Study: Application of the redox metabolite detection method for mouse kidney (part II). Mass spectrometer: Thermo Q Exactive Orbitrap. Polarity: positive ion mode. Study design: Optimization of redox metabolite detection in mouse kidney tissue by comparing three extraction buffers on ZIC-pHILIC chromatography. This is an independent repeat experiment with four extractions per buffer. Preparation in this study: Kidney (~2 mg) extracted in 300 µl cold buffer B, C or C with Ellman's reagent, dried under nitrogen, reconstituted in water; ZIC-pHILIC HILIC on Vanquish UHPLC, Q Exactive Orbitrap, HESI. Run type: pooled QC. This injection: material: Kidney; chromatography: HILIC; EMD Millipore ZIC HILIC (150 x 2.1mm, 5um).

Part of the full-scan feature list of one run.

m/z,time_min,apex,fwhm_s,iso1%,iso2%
116.077,7.48,1.1e5,16,-,-
295.129,7.48,8.5e4,18,-,-
131.118,7.48,6.5e4,27,-,-
273.108,7.51,1.4e5,30,-,-
379.121,7.51,9.8e4,16,-,-
116.103,7.51,9.2e4,15,-,-
236.998,7.51,7.4e4,21,-,-
273.254,7.51,7.2e4,16,-,-
305.171,7.51,6.6e4,15,-,-
251.047,7.51,6.4e4,18,-,-
123.044,7.53,5.1e5,19,-,-
153.041,7.53,3.8e5,18,-,-
119.049,7.53,2.5e5,18,-,-
229.043,7.53,2.3e5,64,-,-
174.085,7.53,2.1e5,19,-,-
191.105,7.53,1.6e5,9,-,-
273.217,7.53,1.5e5,15,-,-
247.092,7.53,1.5e5,22,-,-
328.198,7.53,9.3e4,18,-,-
493.350,7.53,7.8e4,15,-,-
270.217,7.53,7.0e4,16,-,-
285.083,7.56,7.0e5,18,-,-
175.058,7.56,5.2e5,16,-,-
334.186,7.56,4.8e5,13,16,-
307.065,7.56,4.5e5,16,-,-
211.105,7.56,4.0e5,15,-,-
323.039,7.56,3.0e5,18,-,-
302.160,7.56,2.8e5,16,-,-
115.123,7.56,1.8e5,71,-,-
156.029,7.56,1.6e5,30,-,-
252.118,7.56,1.3e5,55,-,-
287.221,7.56,1.0e5,25,-,-
258.133,7.56,9.4e4,10,-,-
150.076,7.56,8.0e4,10,-,-
521.381,7.56,7.4e4,15,-,-
279.031,7.56,7.3e4,6,-,-
314.171,7.56,6.7e4,9,-,-
236.014,7.58,8.7e5,22,7,-
241.154,7.58,5.4e5,19,-,-
218.113,7.58,3.6e5,21,-,-
291.118,7.58,2.8e5,15,-,-
330.141,7.58,2.2e5,19,-,-
210.089,7.58,1.9e5,13,-,-
256.092,7.58,1.3e5,16,-,-
126.091,7.58,9.3e4,15,-,-
466.157,7.58,9.2e4,12,-,-
262.165,7.58,6.9e4,9,-,-
269.149,7.61,8.3e5,15,14,-
214.119,7.61,5.5e5,22,-,-
213.123,7.61,2.1e5,21,-,-
402.169,7.61,2.1e5,15,-,-
251.988,7.61,1.7e5,25,-,-
240.096,7.61,1.6e5,21,-,-
241.116,7.61,1.3e5,15,-,-
233.149,7.61,1.1e5,13,-,-
267.137,7.61,8.3e4,12,-,-
262.122,7.61,8.1e4,16,-,-
118.123,7.63,2.6e5,25,-,-
274.103,7.63,1.1e5,16,-,-
435.965,7.63,1.0e5,16,-,-
174.998,7.66,7.0e4,9,-,-
219.134,7.68,9.2e5,16,12,-
314.182,7.68,5.2e5,16,-,-
419.991,7.68,4.5e5,24,-,-
276.144,7.68,3.9e5,18,-,-
339.264,7.68,2.4e5,99,-,-
420.198,7.68,1.8e5,19,-,-
318.154,7.68,1.0e5,10,-,-
193.002,7.68,6.9e4,16,-,-
189.087,7.70,3.4e5,18,-,-
260.160,7.70,3.2e5,16,-,-
421.085,7.70,2.4e5,21,-,-
243.145,7.70,1.6e5,15,-,-
123.040,7.70,1.6e5,79,-,-
134.081,7.70,1.1e5,19,-,-
286.140,7.70,1.0e5,52,-,-
191.066,7.70,8.2e4,15,-,-
400.254,7.70,7.6e4,19,-,-
404.236,7.70,7.4e4,16,-,-
132.102,7.73,5.8e5,24,-,-
242.114,7.73,3.0e5,16,-,-
224.059,7.73,2.6e5,21,-,-
231.170,7.73,2.5e5,16,-,-
230.102,7.73,2.4e5,13,-,-
224.977,7.73,1.6e5,10,-,-
395.017,7.73,1.2e5,10,-,-
343.197,7.73,9.6e4,9,-,-
123.117,7.73,8.4e4,10,-,-
345.166,7.73,8.3e4,12,-,-
144.066,7.75,5.7e5,16,-,-
220.081,7.75,5.5e5,21,-,-
122.081,7.75,4.6e5,16,-,-
199.169,7.75,3.0e5,216,-,-
331.161,7.75,1.9e5,18,-,-
235.128,7.75,1.8e5,12,-,-
276.048,7.75,1.7e5,12,-,-
246.108,7.75,1.6e5,16,-,-
422.028,7.75,1.4e5,12,-,-
435.301,7.75,1.1e5,93,-,-
209.003,7.78,7.3e5,16,-,-
262.128,7.78,2.5e5,24,-,-
242.066,7.78,2.3e5,13,-,-
193.144,7.78,2.3e5,104,-,-
97.991,7.78,1.8e5,111,-,-
261.054,7.78,1.6e5,9,-,-
149.060,7.78,1.5e5,9,-,-
148.025,7.78,1.4e5,91,-,-
190.144,7.80,2.3e5,16,-,-
117.102,7.80,1.5e5,101,-,-
102.091,7.83,4.1e5,9,-,-
393.095,7.83,2.6e5,12,-,-
260.149,7.83,2.1e5,18,-,-
89.060,7.83,1.6e5,32,-,-
244.129,7.85,7.4e5,19,-,-
190.107,7.85,7.3e5,155,-,-
173.092,7.85,6.1e5,21,-,-
260.074,7.85,5.6e5,22,-,-
249.108,7.85,4.5e5,19,-,-
85.028,7.85,2.4e5,16,-,-
74.060,7.85,1.5e5,19,-,-
169.035,7.88,2.1e5,12,-,-
162.143,7.90,3.8e5,12,-,-
252.053,7.90,3.6e5,49,-,-
201.123,7.90,2.2e5,19,-,-
203.066,7.93,5.8e5,19,-,-
103.039,7.93,3.1e5,18,-,-
243.108,7.93,2.9e5,18,-,-
172.152,7.93,2.5e5,141,-,-
704.577,7.93,2.4e5,16,-,-
312.167,7.93,2.0e5,19,-,-
374.192,7.93,1.5e5,15,-,-
134.027,7.93,1.5e5,16,-,-
248.124,7.95,7.2e5,23,-,-
160.140,7.95,6.0e5,10,-,-
136.022,7.95,2.7e5,154,-,-
161.832,7.95,2.6e5,18,-,-
160.079,7.95,2.1e5,12,-,-
101.060,7.95,1.9e5,19,-,-
289.139,7.97,7.3e5,13,-,-
810.132,7.97,6.3e5,15,-,-
89.035,7.97,5.5e5,16,-,-
100.112,7.97,5.4e5,10,-,-
332.170,7.97,4.6e5,16,-,-
277.199,7.97,3.7e5,150,-,-
136.062,7.97,3.6e5,23,-,-
702.948,7.97,3.3e5,16,-,-
231.134,7.97,2.8e5,12,-,-
162.338,7.97,2.7e5,15,-,-
155.107,7.97,2.5e5,26,-,-
288.144,7.97,2.4e5,28,-,-
233.149,7.97,1.9e5,16,-,-
261.242,7.97,1.7e5,49,-,-
139.112,7.97,1.4e5,144,-,-
161.130,8.00,5.2e5,15,-,-
694.024,8.00,4.9e5,18,-,-
314.171,8.00,3.8e5,20,-,-
317.170,8.00,2.8e5,12,-,-
418.157,8.00,2.8e5,25,-,-
378.943,8.00,2.7e5,28,-,-
371.316,8.00,2.6e5,114,-,-
400.004,8.00,2.0e5,32,-,-
376.197,8.00,1.6e5,9,-,-
246.145,8.02,8.1e5,15,-,-
370.172,8.02,8.1e5,15,-,-
413.983,8.02,5.4e5,38,-,-
102.091,8.02,3.9e5,13,-,-
229.957,8.02,3.5e5,16,-,-
303.118,8.02,3.3e5,26,-,-
407.111,8.02,2.9e5,22,-,-
364.063,8.02,2.8e5,13,-,-
172.067,8.02,2.8e5,12,-,-
238.092,8.02,2.7e5,26,-,-
682.963,8.02,2.5e5,9,-,-
576.411,8.02,2.2e5,13,-,-
219.134,8.02,2.2e5,12,-,-
116.053,8.02,2.1e5,138,-,-
447.051,8.02,1.4e5,12,-,-
345.166,8.02,1.0e5,12,-,-
680.968,8.05,8.1e5,16,-,-
162.097,8.05,6.9e5,23,-,-
112.076,8.05,3.5e5,16,-,-
197.090,8.05,3.5e5,22,-,-
289.150,8.05,2.7e5,10,-,-
272.999,8.05,2.5e5,13,-,-
178.107,8.05,2.3e5,34,-,-
117.102,8.05,1.6e5,41,-,-
609.019,8.05,1.4e5,12,-,-
270.108,8.05,1.3e5,12,-,-
658.986,8.07,6.1e5,13,-,-
334.140,8.07,5.1e5,16,-,-
323.012,8.07,4.6e5,15,-,-
195.102,8.07,2.0e5,49,-,-
565.056,8.07,1.9e5,12,-,-
176.105,8.07,1.8e5,7,-,-
408.273,8.07,1.3e5,41,-,-
362.969,8.10,8.1e5,26,-,-
318.986,8.10,4.1e5,13,-,-
734.570,8.10,2.7e5,22,-,-
545.461,8.10,2.0e5,43,-,-
968.588,8.10,1.9e5,10,-,-
704.578,8.10,1.8e5,13,-,-
806.569,8.10,1.6e5,13,-,-
274.110,8.10,1.5e5,13,-,-
200.165,8.10,1.4e5,43,-,-
399.347,8.10,1.2e5,43,-,-
620.437,8.10,1.0e5,36,-,-
334.186,8.12,7.2e5,13,23,-
365.143,8.12,6.9e5,19,-,-
274.187,8.12,5.7e5,18,-,-
322.004,8.12,4.4e5,22,-,-
203.103,8.12,4.0e5,18,-,-
388.154,8.12,3.7e5,15,-,-
318.166,8.12,3.6e5,15,-,-
460.048,8.12,2.7e5,15,-,-
204.098,8.12,2.7e5,13,-,-
285.013,8.12,2.5e5,9,-,-
381.117,8.12,2.4e5,19,-,-
302.087,8.12,2.3e5,12,-,-
359.204,8.12,1.8e5,12,-,-
292.116,8.12,1.7e5,10,-,-
236.113,8.12,1.7e5,34,-,-
364.154,8.12,1.5e5,10,-,-
388.128,8.12,1.3e5,7,-,-
314.147,8.12,1.3e5,16,-,-
488.359,8.12,1.3e5,47,-,-
305.171,8.12,1.3e5,13,-,-
294.108,8.12,1.2e5,7,-,-
603.217,8.12,1.1e5,7,-,-
180.159,8.12,1.1e5,36,-,-
256.263,8.12,9.5e4,9,-,-
463.147,8.12,9.2e4,10,-,-
314.207,8.14,4.9e5,34,-,-
277.175,8.14,3.0e5,16,-,-
344.090,8.14,3.0e5,13,-,-
181.008,8.14,2.6e5,16,-,-
252.997,8.14,1.5e5,41,-,-
394.353,8.14,1.2e5,33,-,-
760.584,8.14,1.0e5,18,-,-
90.091,8.14,9.5e4,30,-,-
202.180,8.17,5.3e5,391,-,-
204.123,8.17,5.0e5,4,-,-
138.055,8.17,3.5e5,10,-,-
260.124,8.17,2.9e5,16,-,-
276.155,8.17,2.6e5,15,-,-
127.050,8.17,2.0e5,13,-,-
260.149,8.17,1.9e5,7,-,-
168.077,8.17,1.9e5,13,-,-
130.050,8.17,1.8e5,40,-,-
130.086,8.17,1.6e5,37,-,-
388.173,8.17,1.4e5,10,-,-
207.159,8.17,1.4e5,41,-,-
132.077,8.17,1.3e5,9,-,-
139.050,8.17,1.2e5,46,-,-
189.123,8.17,1.2e5,37,-,-
291.021,8.17,1.1e5,7,-,-
566.000,8.17,1.1e5,12,-,-
115.123,8.17,1.1e5,30,-,-
553.262,8.17,1.0e5,9,-,-
178.035,8.17,9.9e4,36,-,-
147.076,8.17,9.4e4,15,-,-
207.061,8.17,9.2e4,37,-,-
448.350,8.17,8.5e4,34,-,-
276.119,8.17,7.6e4,10,-,-
203.139,8.19,7.7e5,16,-,-
131.082,8.19,2.5e5,13,-,-
521.013,8.19,2.1e5,19,-,-
123.040,8.19,1.9e5,47,-,-
339.264,8.19,1.8e5,44,-,-
410.136,8.19,1.6e5,15,-,-
172.170,8.19,1.3e5,41,-,-
350.138,8.22,4.7e5,13,-,-
284.124,8.22,3.3e5,13,-,-
245.113,8.22,3.0e5,13,-,-
386.167,8.22,2.8e5,10,-,-
214.091,8.22,2.0e5,49,-,-
438.379,8.22,1.5e5,43,-,-
364.198,8.22,1.4e5,13,-,-
293.098,8.22,1.2e5,13,-,-
320.182,8.22,9.5e4,7,-,-
166.098,8.22,6.6e4,25,-,-
596.077,8.24,7.9e5,13,22,-
275.124,8.24,5.3e5,16,21,-
343.107,8.24,4.9e5,16,-,-
246.181,8.24,4.9e5,13,-,-
396.120,8.24,4.3e5,12,-,-
131.162,8.24,2.2e5,50,-,-
165.076,8.24,2.1e5,18,-,-
129.055,8.24,1.9e5,24,-,-
327.166,8.24,1.8e5,10,-,-
325.016,8.24,1.7e5,15,-,-
618.059,8.24,1.7e5,12,-,-
448.291,8.24,1.5e5,33,-,-
332.118,8.24,1.0e5,10,-,-
297.105,8.24,1.0e5,9,-,-
180.110,8.24,1.0e5,38,-,-
315.211,8.24,8.9e4,13,-,-
211.169,8.24,8.3e4,7,-,-
203.015,8.24,8.1e4,13,-,-
159.157,8.24,7.9e4,38,-,-
166.107,8.24,7.9e4,21,-,-
374.138,8.27,7.8e5,13,15,-
277.089,8.27,3.3e5,30,-,-
308.045,8.27,1.9e5,16,-,-
305.134,8.27,1.9e5,16,-,-
347.181,8.27,1.8e5,15,-,-
234.108,8.27,1.5e5,33,-,-
412.094,8.27,1.1e5,7,-,-
293.063,8.27,1.0e5,16,-,-
327.116,8.27,9.6e4,10,-,-
336.311,8.27,9.4e4,30,-,-
400.254,8.27,7.9e4,16,-,-
270.119,8.29,1.7e5,19,-,-
357.283,8.29,7.2e4,16,-,-
223.040,8.29,7.1e4,9,-,-
188.129,8.29,6.9e4,7,-,-
291.155,8.32,7.3e5,18,11,-
309.042,8.32,6.8e5,19,-,-
236.014,8.32,4.6e5,18,-,-
201.016,8.32,4.3e5,13,-,-
395.133,8.32,2.4e5,13,-,-
312.116,8.32,1.9e5,16,-,-
87.044,8.32,1.7e5,28,-,-
147.065,8.32,1.6e5,16,-,-
387.019,8.32,1.1e5,13,-,-
406.037,8.32,9.8e4,18,-,-
168.123,8.32,9.1e4,21,-,-
157.122,8.32,8.7e4,25,-,-
274.035,8.32,8.5e4,15,-,-
253.180,8.32,8.0e4,24,-,-
354.124,8.32,7.2e4,12,-,-
361.172,8.34,4.0e5,15,-,-
100.076,8.34,3.5e5,22,-,-
205.058,8.34,2.1e5,21,-,-
205.060,8.34,1.9e5,13,-,-
422.106,8.34,1.9e5,19,-,-
205.078,8.34,1.5e5,13,-,-
251.988,8.34,1.1e5,12,-,-
222.998,8.34,1.0e5,15,-,-
332.075,8.34,9.3e4,12,-,-
328.090,8.34,9.0e4,6,-,-
252.159,8.34,8.2e4,31,-,-
178.123,8.34,8.0e4,22,-,-
256.090,8.34,7.3e4,15,-,-
450.023,8.34,7.3e4,6,-,-
139.018,8.34,6.3e4,15,-,-
146.980,8.37,5.3e5,41,-,-
387.147,8.37,4.0e5,10,-,-
243.145,8.37,3.7e5,16,-,-
304.086,8.37,2.2e5,16,-,-
192.087,8.37,1.6e5,16,-,-
314.084,8.37,9.4e4,16,-,-
364.186,8.37,9.0e4,10,-,-
73.065,8.37,8.1e4,16,-,-
156.138,8.37,8.1e4,9,-,-
288.155,8.37,7.6e4,9,-,-
221.042,8.39,8.8e5,19,-,-
406.132,8.39,7.3e5,22,-,-
290.134,8.39,4.8e5,15,18,-
322.107,8.39,3.7e5,18,-,-
199.169,8.39,2.2e5,52,-,-
313.151,8.39,1.6e5,13,-,-
200.113,8.39,1.2e5,16,-,-
437.346,8.39,1.2e5,33,-,-
188.092,8.39,1.1e5,16,-,-
357.213,8.39,8.9e4,18,-,-
244.190,8.39,8.4e4,21,-,-
185.117,8.39,6.6e4,9,-,-
150.027,8.39,6.2e4,7,-,-
378.151,8.42,2.2e5,15,-,-
261.181,8.42,1.6e5,25,-,-
229.129,8.42,1.3e5,16,-,-
274.140,8.42,1.0e5,25,-,-
114.055,8.42,9.6e4,21,-,-
246.097,8.42,8.2e4,10,-,-
389.239,8.44,3.7e5,18,-,-
218.102,8.44,1.3e5,18,-,-
103.956,8.44,8.6e4,33,-,-
396.111,8.44,7.6e4,7,-,-
390.060,8.44,6.8e4,9,-,-
263.111,8.47,4.0e5,13,-,-
212.103,8.47,1.8e5,13,-,-
228.054,8.47,1.1e5,31,-,-
393.117,8.47,1.1e5,21,-,-
360.977,8.47,6.2e4,16,-,-
233.063,8.49,3.9e5,19,-,-
308.121,8.49,2.2e5,15,-,-
274.092,8.49,1.5e5,22,-,-
186.160,8.49,1.3e5,25,-,-
407.136,8.49,1.3e5,19,-,-
128.953,8.49,1.3e5,19,-,-
183.149,8.49,1.2e5,37,-,-
230.113,8.49,9.4e4,19,-,-
117.066,8.49,7.2e4,21,-,-
237.108,8.52,5.6e5,77,-,-
361.208,8.52,3.6e5,16,35,-
123.989,8.52,2.8e5,22,-,-
400.133,8.52,2.0e5,19,-,-
178.071,8.52,1.9e5,22,-,-
255.008,8.52,1.5e5,25,-,-
289.175,8.52,1.2e5,12,-,-
